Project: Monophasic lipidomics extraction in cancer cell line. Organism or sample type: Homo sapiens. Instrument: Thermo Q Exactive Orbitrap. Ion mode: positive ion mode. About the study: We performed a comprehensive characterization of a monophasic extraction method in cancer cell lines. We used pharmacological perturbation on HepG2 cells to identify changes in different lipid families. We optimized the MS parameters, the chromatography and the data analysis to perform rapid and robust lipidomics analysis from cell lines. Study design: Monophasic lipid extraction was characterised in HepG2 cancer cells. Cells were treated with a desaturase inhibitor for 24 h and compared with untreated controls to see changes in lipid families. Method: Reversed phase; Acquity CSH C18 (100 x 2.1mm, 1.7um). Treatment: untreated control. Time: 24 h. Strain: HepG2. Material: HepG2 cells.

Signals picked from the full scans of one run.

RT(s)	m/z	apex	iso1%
33	958.736	4.6e6	-
33	680.528	3.7e6	-
34	862.911	5.9e6	-
34	835.395	5.9e6	-
34	1143.869	5.9e6	240
34	649.710	5.9e6	-
34	749.246	5.8e6	-
34	824.389	5.8e6	-
34	857.283	5.8e6	-
34	1020.915	5.8e6	-
34	908.278	5.7e6	-
34	862.786	5.7e6	-
34	888.693	5.7e6	-
34	835.019	5.7e6	-
34	715.004	5.6e6	-
34	983.035	5.6e6	-
34	868.415	5.6e6	-
34	996.331	5.5e6	-
34	873.918	5.5e6	-
34	1014.625	5.5e6	-
34	1027.348	5.5e6	-
34	971.316	5.5e6	-
34	1039.927	5.4e6	-
34	846.026	5.4e6	-
34	873.792	5.4e6	-
34	1188.396	5.3e6	-
34	1021.344	5.2e6	-
34	671.823	5.2e6	-
34	970.457	5.2e6	-
34	862.536	5.1e6	-
34	976.745	5.1e6	-
34	873.543	5.1e6	-
34	1180.724	5.1e6	152
34	990.042	5.1e6	-
34	744.243	5.0e6	-
34	873.667	5.0e6	-
34	649.910	5.0e6	-
34	1188.229	5.0e6	-
34	1151.206	4.9e6	273
34	759.030	4.8e6	-
34	680.427	4.7e6	-
34	662.917	4.7e6	-
34	868.039	4.6e6	-
34	879.421	4.5e6	-
34	1188.563	4.5e6	-
34	758.918	4.2e6	-
34	788.492	4.0e6	-
35	845.097	5.9e6	-
35	1149.106	5.9e6	-
35	763.477	5.8e6	-
35	1173.387	5.7e6	138
35	1052.649	5.7e6	-
35	724.787	5.7e6	-
35	791.369	5.7e6	-
35	1008.766	5.6e6	-
35	1167.318	5.6e6	-
35	882.404	5.5e6	-
35	744.466	5.5e6	-
35	695.437	5.4e6	-
35	763.601	5.4e6	-
35	645.207	5.4e6	-
35	1193.132	5.3e6	-
35	977.462	5.3e6	-
35	1184.127	5.3e6	-
35	829.892	5.2e6	-
35	768.980	5.2e6	-
35	645.307	5.1e6	-
35	870.398	5.0e6	-
35	645.408	5.0e6	-
35	654.012	5.0e6	-
35	667.320	4.9e6	-
35	1105.280	4.8e6	-
35	774.734	4.8e6	-
35	906.687	4.8e6	-
35	857.032	4.7e6	-
35	1192.932	4.7e6	-
35	933.579	4.7e6	-
35	654.212	4.7e6	-
35	754.250	4.7e6	-
35	960.426	4.6e6	169
35	632.198	4.6e6	-
35	1077.664	4.6e6	-
35	667.220	4.6e6	-
35	729.791	4.6e6	-
35	663.018	4.5e6	-
35	884.674	4.5e6	-
35	658.514	4.4e6	-
35	654.112	4.3e6	-
35	1140.100	4.3e6	-
35	676.425	4.2e6	-
35	1096.676	4.2e6	-
36	1131.495	5.8e6	-
36	953.256	5.7e6	91
36	1184.928	5.7e6	-
36	1148.905	5.3e6	-
36	838.664	5.1e6	-
36	640.904	4.6e6	-
36	676.326	4.3e6	-
40	476.308	3.5e5	-
41	271.965	5.8e6	-
